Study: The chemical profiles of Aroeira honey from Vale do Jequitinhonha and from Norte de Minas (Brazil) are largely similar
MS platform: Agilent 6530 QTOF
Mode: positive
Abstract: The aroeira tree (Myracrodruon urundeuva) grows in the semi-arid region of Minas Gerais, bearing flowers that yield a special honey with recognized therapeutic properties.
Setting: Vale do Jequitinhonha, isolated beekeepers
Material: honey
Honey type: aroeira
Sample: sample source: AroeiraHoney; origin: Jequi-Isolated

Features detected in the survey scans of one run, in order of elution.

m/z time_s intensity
383.179 700 1.4e3
385.145 700 1.2e3
195.086 701 2.7e3
237.097 701 2.4e3
337.118 701 2.1e3
133.095 701 1.8e3
198.122 701 1.3e3
228.124 701 1.2e3
299.149 701 1.1e3
537.247 701 3.4e3
191.099 701 2.1e3
414.187 701 1.9e3
337.113 701 1.9e3
447.169 701 1.4e3
181.050 701 1.3e3
265.018 702 1.6e3
279.107 702 1.3e3
257.130 702 1.3e3
318.119 702 3.2e3
243.114 702 2.5e3
313.150 702 1.8e3
384.187 702 1.2e3
515.153 702 1.1e3
406.212 703 3.8e3
446.166 703 3.5e3
369.057 703 1.9e3
432.185 703 1.4e3
198.119 703 1.2e3
141.953 703 1.1e3
353.095 703 4.1e3
100.927 703 1.4e3
126.962 703 1.3e3
319.118 703 1.1e3
373.177 704 3.8e3
241.115 704 3.2e3
144.095 704 1.3e3
383.120 704 1.2e3
144.076 704 1.8e3
333.150 705 3.9e3
315.149 705 2.6e3
